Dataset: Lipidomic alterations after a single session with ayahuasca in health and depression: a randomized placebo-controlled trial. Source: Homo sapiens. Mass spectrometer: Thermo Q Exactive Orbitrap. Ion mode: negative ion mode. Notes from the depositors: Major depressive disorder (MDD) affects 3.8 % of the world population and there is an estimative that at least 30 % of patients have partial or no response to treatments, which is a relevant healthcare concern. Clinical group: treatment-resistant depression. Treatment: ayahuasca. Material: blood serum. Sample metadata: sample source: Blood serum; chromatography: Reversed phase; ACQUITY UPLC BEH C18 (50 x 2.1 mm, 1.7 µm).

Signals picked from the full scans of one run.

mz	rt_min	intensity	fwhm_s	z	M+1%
621.0016	10.81	2.0e5	11	-	-
875.3021	10.82	3.5e5	18	-	-
605.4631	10.82	2.8e5	11	-	-
217.0881	10.82	2.5e5	46	-	-
275.9714	10.82	2.5e5	6	-	-
473.2772	10.82	2.3e5	8	-	-
338.2396	10.82	1.9e5	8	-	-
358.9619	10.83	3.0e5	24	-	-
303.1452	10.83	2.1e5	11	-	-
531.2844	10.84	3.3e5	41	-	-
378.9853	10.84	2.9e5	17	-	-
183.0331	10.84	2.7e5	46	-	-
209.0045	10.84	2.6e5	9	-	-
172.1425	10.84	2.4e5	12	-	-
253.2174	10.84	2.4e5	6	-	-
287.0448	10.84	2.3e5	19	-	-
204.0001	10.84	2.0e5	7	-	-
305.1606	10.84	1.8e5	5	-	-
516.9354	10.85	4.3e5	36	-	-
355.0107	10.85	3.6e5	85	-	-
202.9971	10.85	2.5e5	16	-	-
151.0401	10.85	2.4e5	10	-	-
509.3532	10.87	4.0e5	12	-	-
438.9789	10.87	3.2e5	12	-	-
759.4034	10.87	3.1e5	17	-	-
255.1239	10.87	2.4e5	12	-	-
301.1296	10.87	2.4e5	7	-	-
418.9547	10.87	1.8e5	11	-	-
623.5732	10.88	4.3e5	5	-	-
396.9832	10.88	4.1e5	26	-	-
655.5075	10.88	4.1e5	5	-	-
285.0264	10.88	3.5e5	48	-	-
224.0234	10.88	3.0e5	21	-	-
491.2465	10.88	2.5e5	10	-	-
459.3276	10.88	2.4e5	6	-	-
317.0186	10.88	2.4e5	16	-	-
478.9863	10.88	2.2e5	12	-	-
803.7505	10.88	1.9e5	6	-	-
275.0265	10.89	2.6e5	13	-	-
496.8906	10.89	2.4e5	12	-	-
150.0019	10.89	2.3e5	21	-	-
312.9731	10.89	2.1e5	6	-	-
224.9930	10.89	2.1e5	6	-	-
747.7232	10.90	3.9e5	9	-	-
345.2285	10.90	2.6e5	7	-	-
296.0658	10.90	1.9e5	7	-	-
301.0777	10.91	2.7e5	22	-	-
415.1976	10.91	2.6e5	16	-	-
651.2468	10.91	2.6e5	13	-	-
745.7082	10.91	2.5e5	7	-	-
223.0286	10.91	2.1e5	10	-	-
213.0258	10.91	1.9e5	6	-	-
494.5026	10.93	3.6e5	11	-	-
508.5182	10.93	2.9e5	9	-	-
549.3652	10.93	2.9e5	10	-	-
334.9386	10.93	2.7e5	6	-	-
293.8912	10.93	2.3e5	6	-	-
213.1135	10.93	1.8e5	7	-	-
201.0306	10.93	1.7e5	7	-	-
621.0019	10.94	2.9e5	20	-	-
194.9888	10.94	2.3e5	6	-	-
303.1816	10.94	2.2e5	5	-	-
141.0226	10.95	3.9e5	19	-	-
227.1290	10.95	2.7e5	7	-	-
416.9418	10.95	2.7e5	31	-	-
661.5260	10.95	2.5e5	17	-	-
445.2576	10.95	2.4e5	6	-	-
716.5909	10.95	2.2e5	7	-	-
216.0043	10.96	1.8e5	6	-	-
252.9789	10.97	2.6e5	9	-	-
287.0448	10.97	2.3e5	18	-	-
141.0619	10.97	2.2e5	19	-	-
483.0016	10.97	1.9e5	4	-	-
469.0294	10.98	3.2e5	86	-	-
125.0431	10.98	2.9e5	7	-	-
487.2907	10.98	2.6e5	6	-	-
298.2471	10.98	2.5e5	4	-	-
631.5072	10.98	2.4e5	4	-	-
341.2700	10.98	2.2e5	7	-	-
461.2397	10.98	2.2e5	6	-	-
156.9442	10.98	2.1e5	6	-	-
280.9792	10.98	2.0e5	11	-	-
627.5598	11.00	4.0e5	6	-	-
680.6205	11.00	3.2e5	4	-	-
755.5712	11.00	3.0e5	5	-	-
689.6818	11.00	2.5e5	6	-	-
141.0533	11.00	2.0e5	6	-	-
925.8111	11.01	3.2e5	6	-	-
787.7556	11.01	2.4e5	4	-	-
689.5580	11.01	2.1e5	4	-	-
297.0081	11.02	3.4e5	80	-	-
338.2397	11.02	2.4e5	15	-	-
361.1871	11.02	2.3e5	11	-	-
229.1446	11.03	2.6e5	6	-	-
789.7702	11.04	2.7e5	8	-	-
213.0155	11.04	2.2e5	7	-	-
202.0294	11.06	2.9e5	6	-	-
429.2494	11.06	2.2e5	4	-	-
772.5294	11.07	3.2e5	6	-	-
694.6371	11.07	2.2e5	3	-	-
389.2904	11.07	2.0e5	11	-	-
334.9931	11.08	2.8e5	7	-	-
387.1663	11.08	2.4e5	6	-	-
216.9177	11.08	2.1e5	28	-	-
209.0673	11.08	1.7e5	7	-	-
437.4365	11.09	4.1e5	14	-	-
708.6522	11.09	2.9e5	6	-	-
309.1739	11.09	2.6e5	6	-	-
283.1554	11.09	2.2e5	5	-	-
129.0193	11.09	2.2e5	9	-	-
319.1764	11.09	2.2e5	8	-	-
668.6033	11.09	1.9e5	6	-	-
188.0354	11.10	2.6e5	9	-	-
301.1296	11.12	2.5e5	19	-	-
760.7640	11.13	4.2e5	7	-	-
889.5126	11.13	3.1e5	8	-	-
1005.5547	11.13	3.0e5	8	-	-
227.0925	11.13	2.5e5	11	-	-
287.1507	11.13	2.4e5	5	-	-
909.5649	11.14	4.2e5	11	-	-
408.1906	11.14	2.8e5	9	-	-
391.1973	11.14	2.6e5	9	-	-
437.0262	11.14	2.5e5	15	-	-
419.2657	11.14	2.4e5	5	-	-
643.5553	11.15	1.8e5	5	-	-
877.5306	11.16	3.5e5	14	-	-
882.6249	11.16	2.9e5	7	-	-
294.1799	11.16	2.5e5	6	-	-
491.2486	11.16	2.0e5	6	-	-
747.5824	11.18	3.7e5	14	-	-
429.2498	11.18	3.0e5	7	-	-
101.0608	11.18	2.9e5	59	-	-
224.0233	11.18	2.6e5	8	-	-
298.2470	11.18	2.1e5	11	-	-
875.5707	11.19	3.6e5	14	1	64
1004.6089	11.19	3.4e5	12	-	-
840.5765	11.19	2.9e5	11	-	-
951.5642	11.19	2.7e5	10	-	-
487.2907	11.19	2.6e5	12	-	-
209.0672	11.19	2.4e5	5	-	-
399.2030	11.19	2.4e5	6	-	-
898.6107	11.19	2.3e5	5	-	-
919.5690	11.20	4.2e5	13	1	77
1006.5830	11.20	4.1e5	8	1	70
962.5542	11.20	3.8e5	14	-	-
925.5774	11.20	3.7e5	12	1	86
603.2517	11.20	3.3e5	24	-	-
1113.5672	11.20	3.0e5	11	-	-
173.0819	11.20	2.9e5	11	-	-
854.5337	11.20	2.2e5	10	-	-
702.5967	11.21	2.6e5	16	-	-
389.2906	11.21	2.2e5	7	-	-
399.2391	11.21	2.1e5	7	-	-
257.2123	11.21	2.0e5	16	-	-
102.8504	11.21	1.8e5	9	-	-
881.6217	11.22	3.9e5	16	-	-
1004.5551	11.22	3.4e5	14	-	-
1003.6066	11.22	2.9e5	12	-	-
313.2387	11.22	2.6e5	9	-	-
531.2836	11.22	2.5e5	5	-	-
476.9836	11.22	2.4e5	24	-	-
453.3954	11.22	2.2e5	9	-	-
261.1347	11.22	2.1e5	5	-	-
963.5511	11.23	4.2e5	11	-	-
485.3086	11.23	3.0e5	5	-	-
461.2397	11.23	2.9e5	11	-	-
301.0108	11.23	2.5e5	42	-	-
153.0921	11.23	2.5e5	6	-	-
188.0354	11.23	2.3e5	7	-	-
1112.5697	11.23	2.3e5	6	-	-
1008.5841	11.23	2.2e5	7	-	-
155.1078	11.23	2.0e5	6	-	-
383.1433	11.23	1.8e5	9	-	-
238.9896	11.23	1.8e5	8	-	-
362.9819	11.25	3.6e5	36	-	-
385.1875	11.25	2.3e5	6	-	-
202.9969	11.25	2.1e5	9	-	-
489.1908	11.26	2.2e5	6	-	-
523.2560	11.26	2.0e5	9	-	-
801.5524	11.27	3.7e5	9	-	-
422.3023	11.27	2.8e5	10	-	-
409.1634	11.27	2.4e5	6	-	-
871.5924	11.28	4.3e5	14	-	-
850.6335	11.28	4.1e5	15	-	-
849.6326	11.28	3.7e5	20	-	-
627.0184	11.28	2.7e5	6	-	-
1111.5706	11.28	2.6e5	10	-	-
445.2081	11.28	2.4e5	4	-	-
139.0764	11.28	2.4e5	9	-	-
977.9219	11.28	2.3e5	15	-	-
112.0768	11.28	2.1e5	7	-	-
443.2285	11.28	2.0e5	6	-	-
419.2402	11.29	2.6e5	10	-	-
135.0452	11.29	2.2e5	44	-	-
519.1491	11.29	2.2e5	6	-	-
321.1555	11.29	1.9e5	3	-	-
479.4839	11.31	3.1e5	16	-	-
756.5686	11.31	2.7e5	9	-	-
261.1346	11.31	2.2e5	5	-	-
782.5912	11.32	3.5e5	15	-	-
